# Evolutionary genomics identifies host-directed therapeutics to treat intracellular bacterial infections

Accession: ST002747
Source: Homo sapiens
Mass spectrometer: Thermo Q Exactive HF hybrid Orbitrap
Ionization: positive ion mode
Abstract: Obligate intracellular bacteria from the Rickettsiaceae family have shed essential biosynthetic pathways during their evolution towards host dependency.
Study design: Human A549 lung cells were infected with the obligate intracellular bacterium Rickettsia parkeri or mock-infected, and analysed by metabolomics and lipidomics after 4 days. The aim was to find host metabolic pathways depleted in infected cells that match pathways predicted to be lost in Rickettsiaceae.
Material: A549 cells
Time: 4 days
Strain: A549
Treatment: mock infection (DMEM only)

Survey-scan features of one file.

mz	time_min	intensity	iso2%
301.7932	4.14	1.1e6	-
512.4672	4.14	1.5e6	-
1356.7997	4.15	5.3e6	29
1373.8263	4.15	3.5e6	34
1378.7815	4.15	2.6e6	35
538.4830	4.15	2.3e6	9
580.4699	4.16	3.1e6	8
738.5288	4.17	2.8e6	50
721.5008	4.17	1.5e6	22
717.5539	4.18	8.8e6	13
821.5322	4.18	8.6e6	14
662.5114	4.18	5.3e6	-
843.5137	4.18	4.7e6	18
800.5791	4.18	3.4e6	-
762.5999	4.18	2.4e6	-
922.6526	4.18	2.2e6	21
812.6140	4.18	1.4e6	-
879.5850	4.18	1.2e6	-
942.6062	4.18	1.1e6	-
780.5397	4.19	9.6e6	7
385.2732	4.19	9.0e6	-
339.2889	4.19	8.9e6	3
1549.0466	4.19	3.7e6	44
866.5899	4.19	2.7e6	-
803.5200	4.19	2.7e6	15
908.6368	4.19	2.7e6	-
734.5680	4.19	2.4e6	-
775.5675	4.19	1.9e6	-
700.4909	4.19	1.7e6	-
814.6305	4.19	1.7e6	-
732.5548	4.19	1.4e6	-
786.6019	4.19	1.2e6	-
764.6148	4.20	2.4e6	-
1523.0307	4.20	1.4e6	53
810.6006	4.20	1.2e6	-
569.5137	4.20	1.2e6	-
1170.7462	4.21	1.9e6	21
1175.7014	4.21	1.7e6	-
735.5713	4.21	1.1e6	-
788.6159	4.22	5.1e6	-
1496.0672	4.22	1.9e6	42
712.5264	4.23	3.1e6	-
828.6107	4.23	2.0e6	-
786.5706	4.23	1.6e6	-
660.4960	4.23	1.5e6	-
705.5161	4.23	1.4e6	-
1519.0504	4.23	1.1e6	-
733.5571	4.23	9.2e5	-
746.5329	4.23	1.3e6	-
772.5509	4.23	9.7e5	-
675.2081	4.23	9.5e5	-
802.5367	4.23	9.3e5	-
436.2542	4.23	9.0e5	-
348.2015	4.24	1.7e6	-
1350.0785	4.25	9.2e6	41
778.5943	4.25	4.9e6	-
1377.0420	4.25	2.7e6	35
750.5054	4.25	2.7e6	-
675.8763	4.25	1.9e6	-
675.2378	4.25	1.8e6	-
392.2278	4.25	1.7e6	-
733.5961	4.25	1.6e6	-
808.5842	4.25	1.1e6	-
708.5535	4.25	1.1e6	-
1403.0585	4.26	5.8e6	31
663.5146	4.26	2.3e6	-
675.8625	4.26	1.9e6	-
1422.0532	4.26	1.6e6	-
1453.0718	4.26	9.5e5	-
311.2576	4.26	2.7e6	-
592.4338	4.26	2.5e6	-
301.7973	4.26	1.6e6	-
1444.0335	4.27	1.1e6	-
566.4179	4.28	6.3e6	-
828.5534	4.28	1.5e6	34
365.3047	4.28	1.2e6	-
847.5471	4.28	1.1e6	-
787.5750	4.28	1.0e6	-
864.5739	4.28	7.9e6	-
790.6308	4.28	3.7e6	16
784.5843	4.28	2.6e6	-
751.5085	4.28	1.2e6	-
769.4992	4.29	1.0e6	-
726.5428	4.29	9.4e5	-
850.5436	4.31	5.9e6	16
765.5472	4.31	5.6e6	-
747.5159	4.31	4.7e6	-
573.4875	4.31	2.3e6	-
758.4974	4.31	2.3e6	-
888.5736	4.31	2.2e6	-
826.5936	4.31	2.2e6	-
900.5591	4.31	3.5e6	-
760.5850	4.31	1.9e6	-
758.5691	4.31	1.7e6	-
833.5169	4.31	1.6e6	-
1425.0159	4.31	1.6e6	-
686.4745	4.32	2.3e6	-
1394.0215	4.32	1.5e6	-
722.5404	4.32	1.2e6	-
1406.0197	4.33	8.7e6	35
736.4906	4.33	4.6e6	19
736.5578	4.33	4.2e6	-
301.7872	4.33	3.8e6	-
1482.1172	4.33	2.0e6	-
1454.0781	4.33	1.5e6	-
700.4891	4.33	1.0e7	-
1429.0712	4.33	3.0e6	41
1456.0314	4.33	2.8e6	-
1455.0859	4.33	2.4e6	-
678.8376	4.33	1.6e6	-
841.5789	4.33	1.4e6	-
677.4919	4.33	1.1e6	-
779.6282	4.33	8.9e5	-
750.5644	4.34	1.1e7	13
678.1908	4.34	1.7e6	-
701.9066	4.34	1.5e6	-
1428.0586	4.34	1.5e6	-
692.5130	4.34	8.7e5	-
1402.1133	4.35	6.9e6	46
737.5614	4.35	2.0e6	-
701.8915	4.35	1.6e6	-
765.6117	4.35	1.5e6	-
1395.0243	4.35	1.3e6	-
759.4990	4.35	1.2e6	-
701.2074	4.35	9.2e5	-
723.5413	4.36	9.4e6	14
701.2287	4.36	1.6e6	-
762.6009	4.36	1.6e6	-
650.5112	4.36	5.1e6	-
824.5787	4.36	1.4e6	-
700.5255	4.36	1.1e6	-
708.4790	4.36	9.0e5	-
802.5943	4.37	4.1e6	-
688.5260	4.37	3.9e6	-
1482.0483	4.37	2.0e6	65
636.4590	4.37	1.5e6	-
1456.0957	4.37	1.4e6	-
1451.0294	4.37	1.2e6	-
719.5700	4.37	1.1e6	-
1505.0975	4.37	9.3e5	-
926.5742	4.38	4.8e6	25
808.5115	4.38	2.5e6	-
776.5182	4.38	1.9e6	-
832.5704	4.38	9.6e5	-
767.5409	4.38	9.1e5	-
1382.0207	4.39	4.4e6	36
1405.0734	4.39	4.1e6	-
809.5156	4.39	3.4e6	-
337.2733	4.39	2.8e6	-
429.3723	4.39	2.4e6	-
801.6479	4.39	1.2e6	-
448.3909	4.39	8.8e5	-
826.5427	4.39	7.2e6	14
814.5580	4.39	4.8e6	-
773.5309	4.39	4.3e6	-
1407.0823	4.39	1.8e6	-
817.5763	4.39	1.2e6	-
1508.0671	4.40	6.3e6	-
1513.0304	4.40	1.2e6	-
782.5653	4.40	8.8e5	-
1432.0352	4.41	5.8e6	-
1477.0454	4.41	4.3e6	39
1420.0359	4.41	3.0e6	-
352.0141	4.41	9.7e5	-
807.5619	4.42	2.5e6	-
748.5542	4.42	1.8e6	-
1501.0453	4.42	1.7e6	-
738.5430	4.42	1.7e6	-
830.6276	4.42	1.2e6	-
352.2538	4.42	1.1e6	-
762.5721	4.42	5.1e6	-
1540.0502	4.42	4.8e6	-
1563.0469	4.42	4.0e6	-
704.8613	4.42	3.9e6	-
431.3517	4.42	2.5e6	-
791.6261	4.42	2.4e6	-
352.0031	4.42	1.2e6	-
599.5035	4.43	7.9e6	15
859.5323	4.43	6.5e6	-
704.1784	4.43	4.8e6	-
703.4460	4.43	4.1e6	-
805.6436	4.43	2.1e6	-
834.5281	4.43	1.9e6	-
744.5462	4.43	1.5e6	-
709.8070	4.43	1.3e6	-
712.5246	4.43	1.3e6	-
715.5111	4.43	1.3e6	-
663.4772	4.43	1.2e6	-
704.2405	4.43	1.1e6	-
1438.0087	4.44	2.7e6	-
792.5561	4.44	2.5e6	-
704.8207	4.44	1.8e6	-
709.7742	4.44	1.1e6	-
575.5025	4.44	1.1e7	16
835.5328	4.44	7.8e6	17
1539.0451	4.44	5.3e6	-
301.7973	4.44	3.7e6	-
704.1660	4.44	2.6e6	-
734.5705	4.44	2.0e6	-
1382.0797	4.44	9.1e5	-
594.4848	4.45	5.8e6	-
1570.0256	4.45	1.1e6	-
699.3264	4.45	1.0e6	-
301.7865	4.46	4.8e6	-
622.4795	4.46	1.8e6	-
1458.0516	4.47	1.1e7	-
742.5372	4.47	1.1e7	-
676.5253	4.47	5.3e6	-
1406.0768	4.47	3.9e6	-
1381.0704	4.47	1.5e6	-
764.5574	4.47	2.3e6	-
1446.0509	4.47	1.7e6	-
1431.0880	4.49	2.3e6	-
885.5476	4.50	1.1e7	20
784.5125	4.50	7.5e6	-
823.5466	4.50	2.1e6	-
1503.0639	4.50	1.9e6	-
1534.0786	4.50	1.3e6	-
704.5797	4.50	7.6e6	-
426.4303	4.50	5.0e6	-
704.1919	4.50	3.8e6	-
704.8743	4.50	3.3e6	-
1565.0618	4.50	2.3e6	-
1435.1616	4.50	1.5e6	-
840.5737	4.51	1.1e7	16
626.5225	4.51	5.4e6	-
1589.0628	4.51	4.9e6	-
1464.0213	4.51	4.7e6	-
704.6153	4.51	4.3e6	-
387.2892	4.51	1.7e6	-
1527.0593	4.51	1.5e6	-
1535.0870	4.52	1.9e6	-
672.5400	4.52	1.5e6	-
737.5037	4.52	1.2e6	-
1438.0006	4.52	2.2e6	-
1504.0675	4.52	1.9e6	-
1484.0669	4.53	8.2e6	-
549.4875	4.53	5.4e6	-
1393.0752	4.53	4.7e6	39
818.5819	4.53	2.1e6	-
676.5266	4.54	8.3e6	-
738.5286	4.54	2.6e6	-
799.5483	4.54	1.6e6	-
762.5130	4.55	8.3e6	-
348.2013	4.55	1.4e6	-
788.5917	4.55	3.2e6	-
864.5610	4.55	2.5e6	-
1419.0886	4.56	1.1e7	38
1493.0462	4.56	2.1e6	-
1541.0650	4.56	2.0e6	-
816.5744	4.57	8.0e6	-
721.5859	4.57	4.2e6	-
1466.0314	4.57	2.7e6	-
1560.0988	4.57	2.0e6	-
818.6445	4.57	1.3e6	-
752.5191	4.57	1.1e7	-
662.4751	4.57	8.9e6	-
730.2169	4.57	2.7e6	-
725.0538	4.57	1.7e6	-
729.4359	4.57	1.6e6	-
662.5108	4.58	3.9e6	-
365.0103	4.58	1.7e6	-
365.2732	4.58	1.6e6	-
810.5282	4.59	1.1e7	12
731.6596	4.59	6.3e6	-
729.4002	4.59	5.2e6	-
764.5431	4.59	4.7e6	-
730.1582	4.59	3.6e6	-
731.8992	4.59	2.7e6	-
789.5950	4.59	1.7e6	-
788.5539	4.59	1.6e6	-
1490.0387	4.60	7.7e6	57
730.1976	4.60	4.4e6	-
1477.0447	4.60	2.1e6	-
1442.0219	4.60	1.6e6	-
698.5562	4.60	1.4e6	-
1472.0658	4.60	2.8e6	-
663.5134	4.60	2.6e6	-
730.8463	4.60	2.1e6	-
792.5539	4.60	1.9e6	-
301.7975	4.61	7.6e6	-
817.6430	4.61	3.2e6	-
739.3749	4.61	1.9e6	-
626.5214	4.61	1.8e6	-
714.5068	4.61	1.4e6	-
613.5198	4.61	1.4e6	-
744.5449	4.61	1.3e6	-
1422.0519	4.62	8.0e6	31
712.4910	4.62	7.2e6	-
1340.8947	4.62	4.2e6	-
531.4077	4.62	4.0e6	-
765.5514	4.62	2.6e6	-
727.5758	4.62	1.5e6	-
890.5747	4.63	5.4e6	-
729.4056	4.63	3.1e6	-
636.4959	4.63	2.1e6	-
814.6012	4.63	2.0e6	-
715.5757	4.64	4.8e6	-
842.5906	4.64	3.3e6	-
810.6003	4.64	2.0e6	-
757.6365	4.64	1.9e6	-
756.9282	4.64	1.6e6	-
736.5838	4.65	9.3e6	-
1392.0059	4.65	1.3e6	-
1433.0975	4.65	1.1e6	-
757.7303	4.65	1.1e6	-
301.7935	4.66	7.5e6	-
719.5712	4.66	6.4e6	-
1418.0201	4.66	5.9e6	-
866.5881	4.66	5.2e6	-
690.4972	4.66	3.9e6	-
1394.0576	4.66	3.5e6	66
1444.0397	4.66	2.2e6	-
731.1696	4.66	1.7e6	-
1592.0819	4.66	1.7e6	-
787.5307	4.67	6.6e6	-
1479.0575	4.67	3.3e6	-
831.6584	4.67	2.5e6	-
852.5588	4.67	1.0e7	-
749.5330	4.67	4.9e6	-
1498.0864	4.67	2.6e6	-
1566.0663	4.67	2.0e6	-
301.7890	4.68	1.1e7	-
766.5598	4.68	1.1e7	-
1536.0995	4.68	9.6e6	-
1516.0566	4.68	2.5e6	-
835.5323	4.68	2.1e6	-
348.2012	4.68	1.7e6	-
736.0853	4.68	1.4e6	-
391.2840	4.68	1.0e6	-
1468.0369	4.69	6.5e6	40
818.5699	4.69	4.4e6	-
1494.0606	4.69	3.2e6	-
836.5397	4.69	1.9e6	-
313.2735	4.70	2.6e6	-
1456.0367	4.70	1.3e6	-
789.5268	4.70	2.0e6	-
720.4961	4.70	1.4e6	-
701.5588	4.70	1.1e6	-
1495.0595	4.71	3.6e6	-
774.5646	4.71	1.4e6	-
881.5847	4.71	1.2e6	-
703.5462	4.71	1.2e6	-
589.5201	4.71	9.5e5	-
790.5731	4.72	8.0e6	-
1563.1190	4.72	5.0e6	-
928.5903	4.72	4.5e6	-
1445.0515	4.72	2.3e6	-
1437.0721	4.72	1.5e6	-
651.5347	4.72	1.1e6	-
748.5120	4.72	5.8e6	-
814.6071	4.72	2.4e6	-
756.9394	4.72	2.1e6	-
845.5533	4.72	2.1e6	-
748.5473	4.72	1.8e6	-
756.1895	4.72	1.5e6	-
585.5241	4.72	1.1e6	-
301.7977	4.73	3.5e6	-
520.5086	4.73	1.6e6	-
436.2536	4.73	8.6e5	-
1562.1161	4.74	5.6e6	-
1444.0417	4.74	3.5e6	-
816.6480	4.74	1.8e6	-
603.5262	4.74	1.0e6	-
1581.1057	4.74	8.8e5	-
833.5886	4.75	9.0e6	-
776.5517	4.75	5.7e6	-
778.5352	4.75	5.5e6	-
1531.0936	4.75	5.4e6	54
678.5424	4.75	4.7e6	-
1505.0761	4.75	3.3e6	-
757.7337	4.75	2.6e6	-
728.5586	4.75	2.5e6	-
628.5377	4.75	2.4e6	-
712.5271	4.75	2.2e6	-
692.5790	4.75	2.1e6	-
354.2846	4.75	2.1e6	-
814.5721	4.75	1.8e6	-
547.4721	4.75	1.7e6	-
392.2274	4.75	1.5e6	-
1555.0946	4.75	1.5e6	-
1024.6771	4.75	9.5e6	21
1524.1010	4.75	2.4e6	-
802.6027	4.75	1.2e6	-
871.5696	4.76	2.9e6	-
1551.1148	4.76	1.7e6	-
778.5721	4.76	1.4e6	-
1493.0778	4.76	1.3e6	-
1582.1119	4.76	1.0e6	-
726.5419	4.76	1.0e6	-
1465.0711	4.76	8.7e5	-
764.5583	4.77	7.5e6	-
691.5748	4.77	4.3e6	-
838.6311	4.77	1.5e6	-
729.5612	4.77	1.2e6	-
1042.7076	4.77	9.4e5	-
662.5119	4.78	4.0e6	-
1420.0701	4.78	2.5e6	-
676.5275	4.78	2.4e6	-
1519.0915	4.78	1.6e6	-
